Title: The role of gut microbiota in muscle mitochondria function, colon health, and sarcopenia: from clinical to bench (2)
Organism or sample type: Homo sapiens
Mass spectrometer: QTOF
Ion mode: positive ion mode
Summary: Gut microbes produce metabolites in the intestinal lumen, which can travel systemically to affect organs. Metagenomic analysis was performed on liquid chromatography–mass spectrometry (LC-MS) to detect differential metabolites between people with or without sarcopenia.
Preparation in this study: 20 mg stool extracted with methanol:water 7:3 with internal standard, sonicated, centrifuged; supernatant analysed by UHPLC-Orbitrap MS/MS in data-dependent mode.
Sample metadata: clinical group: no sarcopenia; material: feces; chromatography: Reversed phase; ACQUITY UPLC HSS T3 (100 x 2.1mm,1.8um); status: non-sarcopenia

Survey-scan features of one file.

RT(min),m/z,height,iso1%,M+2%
4.84,211.132,2.6e2,-,-
4.85,643.308,6.6e2,-,-
4.85,114.948,3.5e2,-,-
4.86,130.159,3.3e2,-,-
4.87,797.496,9.5e2,90,-
4.87,799.974,9.1e2,57,-
4.87,537.677,3.8e2,-,-
4.87,82.998,3.0e2,-,-
4.88,181.123,5.3e2,-,-
4.88,539.329,4.9e2,-,-
4.88,295.151,3.4e2,-,-
4.89,369.224,3.3e2,-,-
4.89,277.140,3.2e2,-,-
4.89,267.157,2.8e2,-,-
4.90,389.203,9.5e2,-,-
4.90,821.988,6.6e2,-,-
4.90,554.004,5.9e2,79,-
4.90,357.178,5.3e2,-,-
4.90,552.685,4.0e2,-,-
4.90,608.313,3.7e2,-,-
4.91,819.509,9.1e2,82,-
4.91,221.115,3.9e2,-,-
4.91,265.141,3.1e2,-,-
4.91,609.326,2.6e2,-,-
4.91,203.106,1.1e3,-,-
4.91,337.102,5.9e2,-,-
4.92,844.000,5.6e2,100,-
4.93,751.386,1.4e3,-,-
4.93,336.253,1.4e3,31,-
4.93,232.094,1.1e3,-,-
4.93,240.122,1.0e3,-,-
4.93,841.522,8.7e2,113,-
4.93,403.162,8.3e2,-,-
4.93,568.678,6.2e2,74,-
4.93,567.361,4.8e2,-,-
4.93,373.173,4.6e2,-,-
4.94,194.081,4.0e2,-,-
4.95,351.191,1.4e3,26,-
4.95,157.974,2.5e2,-,-
4.96,625.356,1.2e3,43,-
4.96,863.535,8.6e2,93,-
4.96,866.014,6.7e2,65,-
4.96,583.355,6.6e2,82,-
4.96,581.704,6.1e2,86,-
4.96,422.289,4.1e2,-,-
4.96,607.311,7.9e2,-,-
4.97,99.044,3.5e2,-,-
4.97,293.136,2.8e2,-,-
4.98,885.548,8.3e2,95,-
4.98,596.377,7.1e2,82,-
4.98,235.131,5.9e2,-,-
4.99,598.031,5.9e2,137,-
4.99,196.097,3.2e2,-,-
5.00,307.152,2.7e2,-,-
5.00,309.205,8.7e2,-,-
5.00,611.053,8.5e2,77,-
5.00,907.562,7.8e2,71,-
5.00,612.706,7.3e2,102,-
5.00,237.148,4.9e2,-,-
5.00,910.040,4.5e2,101,-
5.00,251.125,3.5e2,-,-
5.01,213.149,5.2e2,-,-
5.01,127.076,3.2e2,-,-
5.02,627.381,8.4e2,94,-
5.02,929.572,5.5e2,98,-
5.02,473.251,5.2e2,-,-
5.02,932.054,4.1e2,-,-
5.02,277.141,2.8e2,-,-
5.03,195.138,7.6e2,-,-
5.03,625.729,7.3e2,99,-
5.03,629.032,3.8e2,-,-
5.03,337.163,3.3e2,-,-
5.03,114.949,2.8e2,-,-
5.05,642.057,7.1e2,132,-
5.05,640.405,6.3e2,100,-
5.05,951.588,5.1e2,90,-
5.05,253.142,4.9e2,-,-
5.05,653.352,3.7e2,-,-
5.05,331.165,3.5e2,-,-
5.05,589.301,3.3e2,-,-
5.05,227.126,5.4e2,-,-
5.05,342.227,4.7e2,-,-
5.05,255.159,4.0e2,-,-
5.05,291.195,3.3e2,-,-
5.05,363.177,2.9e2,-,-
5.06,656.732,7.3e2,104,-
5.06,267.120,3.5e2,-,-
5.07,655.080,7.5e2,101,-
5.07,225.148,6.1e2,-,-
5.07,267.158,5.3e2,-,-
5.07,973.600,4.1e2,-,-
5.07,107.967,4.0e2,-,-
5.08,651.337,1.3e3,41,-
5.08,387.189,7.9e2,-,-
5.08,211.133,4.2e2,-,-
5.08,113.060,4.1e2,-,-
5.08,95.086,3.7e2,-,-
5.08,976.580,3.5e2,-,-
5.08,193.122,3.3e2,-,-
5.09,669.756,8.3e2,77,-
